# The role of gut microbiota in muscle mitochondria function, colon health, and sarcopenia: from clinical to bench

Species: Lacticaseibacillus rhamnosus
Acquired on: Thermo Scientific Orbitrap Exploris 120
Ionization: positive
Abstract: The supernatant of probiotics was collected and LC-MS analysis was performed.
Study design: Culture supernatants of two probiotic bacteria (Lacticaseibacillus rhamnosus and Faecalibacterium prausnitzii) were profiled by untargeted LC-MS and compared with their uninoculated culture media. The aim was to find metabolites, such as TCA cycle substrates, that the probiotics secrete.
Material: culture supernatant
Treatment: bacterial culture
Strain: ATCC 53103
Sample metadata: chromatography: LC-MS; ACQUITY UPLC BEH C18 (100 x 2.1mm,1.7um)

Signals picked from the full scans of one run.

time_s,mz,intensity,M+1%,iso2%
275,845.9,6.0e5,-,-
275,691.3,5.8e5,-,-
275,512.2,5.6e5,-,-
275,783.4,5.9e6,38,10
275,392.2,5.2e6,9,-
275,436.2,2.9e6,-,-
275,392.7,2.0e6,-,-
275,669.3,1.9e6,25,-
275,314.7,1.8e6,-,-
275,628.3,1.6e6,-,-
275,547.8,1.4e6,-,-
275,436.7,1.4e6,-,-
275,306.2,1.3e6,-,-
275,448.2,1.2e6,-,-
275,669.8,1.1e6,-,-
275,816.4,9.6e5,83,-
275,824.4,7.7e5,43,-
275,558.8,7.6e5,-,-
275,816.9,7.5e5,-,-
275,315.2,6.4e5,-,-
275,362.7,5.2e5,-,-
275,611.3,5.0e5,-,-
275,319.2,4.9e5,-,-
276,903.4,7.3e6,55,6
276,903.9,6.3e6,21,-
276,427.2,5.1e6,-,-
276,532.3,5.1e6,-,-
276,184.1,4.7e6,6,-
276,472.2,2.2e6,-,-
276,852.4,1.7e6,37,-
276,914.4,1.4e6,42,-
276,505.7,1.1e6,-,-
276,472.7,1.1e6,-,-
276,315.7,1.0e6,-,-
276,806.4,1.0e6,32,-
276,869.9,9.4e5,53,-
276,540.8,8.4e5,-,-
276,548.3,8.0e5,-,-
276,870.4,7.7e5,-,-
276,824.9,5.3e5,-,-
